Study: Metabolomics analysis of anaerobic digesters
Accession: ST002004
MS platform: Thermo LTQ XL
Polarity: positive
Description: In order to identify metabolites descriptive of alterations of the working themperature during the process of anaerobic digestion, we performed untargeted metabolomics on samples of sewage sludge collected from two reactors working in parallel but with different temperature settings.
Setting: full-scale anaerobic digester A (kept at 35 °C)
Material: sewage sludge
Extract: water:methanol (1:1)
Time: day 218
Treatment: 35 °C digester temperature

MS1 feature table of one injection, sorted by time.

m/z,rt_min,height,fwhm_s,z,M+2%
164.106,18.39,9.9e4,10,-,-
118.086,18.39,2.2e4,31,-,-
165.050,18.39,9.5e3,14,-,-
243.287,18.40,1.3e4,11,-,-
112.895,18.42,1.3e4,21,-,-
326.067,18.45,2.1e4,28,-,-
83.060,18.46,1.1e4,11,-,-
338.967,18.48,1.0e4,11,-,-
370.295,18.49,8.8e3,5,-,-
200.027,18.50,1.2e4,12,-,-
114.091,18.50,1.1e4,12,-,-
74.096,18.54,3.0e5,12,-,-
140.001,18.54,2.7e5,37,-,-
286.120,18.54,2.7e4,24,-,-
98.975,18.54,1.3e4,10,-,-
222.005,18.54,9.3e3,26,-,-
192.052,18.55,1.1e4,8,-,-
109.075,18.55,1.0e4,13,-,-
112.895,18.56,1.6e4,36,-,-
200.018,18.56,1.5e4,31,-,-
158.153,18.56,1.3e4,12,-,-
200.019,18.56,1.2e4,10,-,-
267.171,18.56,8.9e3,12,-,-
130.058,18.56,8.2e3,12,-,-
101.071,18.59,2.7e4,15,-,-
326.066,18.59,2.4e4,23,-,-
98.975,18.59,1.0e4,4,-,-
164.079,18.61,2.5e4,16,-,-
166.106,18.62,2.7e5,32,-,-
164.140,18.62,2.4e4,18,-,-
120.966,18.62,2.2e4,13,-,-
164.090,18.62,1.3e4,12,-,-
164.129,18.62,1.3e4,13,-,-
479.276,18.62,1.0e4,14,-,-
220.020,18.62,9.1e3,12,-,-
141.005,18.62,8.7e3,11,-,-
64.015,18.64,2.6e5,20,-,-
286.106,18.64,3.1e4,44,-,-
288.117,18.64,2.5e4,5,-,-
146.095,18.64,1.8e4,11,-,-
104.107,18.64,1.1e4,43,-,-
302.305,18.64,1.0e4,16,-,-
325.073,18.65,2.9e4,10,-,-
384.082,18.65,2.3e4,18,-,-
309.096,18.65,1.0e4,13,-,-
105.042,18.65,9.0e3,22,-,-
165.965,18.67,1.7e4,12,-,-
98.975,18.67,1.4e4,15,-,-
199.180,18.67,1.2e4,58,-,-
200.027,18.67,1.1e4,48,-,-
158.996,18.68,9.1e4,73,-,-
165.050,18.68,1.1e4,12,-,-
268.097,18.71,3.0e4,14,-,-
158.985,18.71,1.1e4,29,-,-
100.112,18.71,9.4e3,32,-,-
200.019,18.73,9.8e3,15,-,-
458.348,18.73,9.0e3,20,-,-
77.004,18.74,1.0e4,38,-,-
146.093,18.76,2.9e4,11,-,-
164.123,18.76,1.3e4,17,-,-
141.113,18.76,8.7e3,8,-,-
164.130,18.77,8.7e3,7,-,-
164.079,18.79,2.1e4,19,-,-
286.099,18.79,9.7e3,12,-,-
166.114,18.80,2.8e4,60,-,-
286.106,18.80,2.7e4,39,-,-
183.061,18.80,8.7e3,14,-,-
89.070,18.80,8.3e3,7,-,-
101.071,18.82,2.6e4,17,-,-
256.952,18.82,8.6e3,21,-,-
99.091,18.83,9.6e3,31,-,-
141.005,18.83,9.5e3,43,-,-
166.116,18.83,8.9e3,7,-,-
88.075,18.85,1.6e5,24,-,-
325.072,18.85,2.2e4,13,-,-
419.277,18.85,8.6e3,23,-,-
200.028,18.85,8.3e3,4,-,-
164.117,18.86,3.2e4,8,-,-
195.122,18.86,8.4e3,10,-,-
358.368,18.88,1.2e4,45,-,-
354.907,18.88,1.1e4,21,-,-
158.986,18.88,1.1e4,11,-,-
168.122,18.88,9.2e3,31,-,-
166.106,18.89,2.6e5,11,-,-
268.097,18.89,2.4e4,10,-,-
302.305,18.89,8.4e3,13,-,-
74.096,18.91,2.8e5,17,1,-
64.015,18.91,2.6e5,20,-,-
81.988,18.91,2.8e4,17,-,-
60.063,18.91,2.2e4,16,-,-
222.005,18.91,9.9e3,5,-,-
267.172,18.91,9.9e3,17,-,-
240.999,18.91,9.8e3,30,-,-
164.106,18.95,1.4e5,12,-,-
326.067,18.95,3.0e4,29,-,-
286.120,18.95,2.6e4,22,-,-
306.263,18.95,9.6e3,60,-,-
98.975,18.98,1.4e4,11,-,-
155.154,18.98,1.1e4,9,-,-
241.050,18.98,8.4e3,9,-,-
325.073,19.00,2.2e4,10,-,-
138.938,19.00,1.0e4,5,-,-
286.121,19.01,3.0e4,11,-,-
286.108,19.01,2.9e4,12,-,-
158.153,19.01,1.4e4,23,-,-
286.128,19.01,1.2e4,6,-,-
370.295,19.01,9.1e3,13,-,-
193.145,19.01,8.6e3,9,-,-
139.992,19.01,8.2e3,7,-,-
114.091,19.04,2.5e4,17,-,-
164.127,19.04,1.3e4,21,-,-
146.095,19.04,1.1e4,11,-,-
309.098,19.04,1.0e4,13,-,-
176.139,19.06,1.3e4,11,-,-
325.073,19.07,2.9e4,20,-,-
112.895,19.07,1.2e4,13,-,-
83.060,19.09,9.0e3,20,-,-
286.098,19.10,1.0e4,11,-,-
192.544,19.10,9.1e3,10,-,-
181.028,19.13,2.6e5,14,-,-
326.067,19.13,2.0e4,12,-,-
104.107,19.13,8.4e3,16,-,-
98.975,19.18,1.4e4,12,-,-
316.001,19.18,8.1e3,13,-,-
181.028,19.19,2.5e5,34,-,-
88.075,19.19,1.5e5,13,-,-
286.106,19.19,2.7e4,16,-,-
200.018,19.19,1.0e4,13,-,-
164.171,19.21,2.7e4,125,-,-
81.988,19.21,2.5e4,18,-,-
164.095,19.21,1.3e4,30,-,-
289.113,19.21,1.2e4,25,-,-
164.125,19.21,1.1e4,6,-,-
354.941,19.21,1.0e4,40,-,-
74.096,19.22,2.4e5,6,-,-
398.002,19.22,9.2e3,9,-,-
140.001,19.25,2.1e5,22,-,-
286.121,19.25,2.9e4,18,-,-
164.049,19.25,2.4e4,39,-,-
200.027,19.25,1.1e4,17,-,-
158.985,19.25,9.0e3,13,-,-
164.116,19.27,5.2e4,8,-,-
326.067,19.27,1.9e4,14,-,-
114.091,19.27,1.4e4,13,-,-
286.128,19.27,1.1e4,13,-,-
267.171,19.27,9.9e3,13,-,-
168.122,19.27,8.1e3,13,-,-
164.088,19.28,8.1e3,9,-,-
81.987,19.30,2.3e4,10,-,-
419.276,19.30,9.4e3,17,-,-
330.336,19.30,8.6e3,6,-,-
105.042,19.30,8.4e3,31,-,-
286.107,19.31,2.7e4,9,-,-
118.086,19.31,2.4e4,40,-,-
59.061,19.31,1.9e4,13,-,-
178.125,19.33,4.3e4,117,-,-
101.071,19.33,2.8e4,43,-,-
184.045,19.33,1.8e4,4,-,-
269.100,19.33,8.1e3,7,-,-
199.001,19.34,2.4e4,38,-,-
222.005,19.34,1.2e4,39,-,-
100.112,19.34,8.1e3,13,-,-
164.103,19.36,4.4e4,13,-,-
98.975,19.36,1.3e4,26,-,-
165.965,19.37,9.8e3,51,-,-
354.907,19.39,9.0e3,39,-,-
164.100,19.40,2.7e4,9,-,-
288.117,19.40,1.8e4,44,-,-
170.128,19.40,1.7e4,28,-,-
309.099,19.40,1.2e4,12,-,-
99.091,19.40,1.1e4,48,-,-
163.132,19.40,8.7e3,9,-,-
88.075,19.42,1.3e5,5,-,-
325.072,19.42,3.0e4,4,-,-
241.528,19.42,1.3e4,56,-,-
89.071,19.42,9.3e3,20,-,-
286.097,19.43,1.0e4,17,-,-
149.117,19.43,1.0e4,12,-,-
286.108,19.45,2.4e4,4,-,-
60.063,19.46,2.7e4,14,-,-
112.895,19.46,1.4e4,31,-,-
104.107,19.46,9.5e3,13,-,-
267.172,19.48,9.9e3,6,-,-
326.067,19.49,2.4e4,6,-,-
81.988,19.49,2.2e4,14,-,-
164.106,19.52,8.7e4,12,-,-
286.107,19.54,3.0e4,10,-,-
146.093,19.55,3.2e4,4,-,-
326.068,19.55,2.6e4,7,-,-
164.079,19.55,2.4e4,21,-,-
164.140,19.55,2.2e4,21,-,-
158.153,19.55,8.5e3,15,-,-
286.101,19.57,1.2e4,13,-,-
384.082,19.58,2.0e4,36,-,-
77.071,19.58,1.4e4,17,-,-
164.091,19.58,1.1e4,10,-,-
88.075,19.59,1.5e5,10,-,-
165.107,19.59,2.6e4,38,-,-
81.988,19.59,2.4e4,9,-,-
370.295,19.61,1.0e4,21,-,-
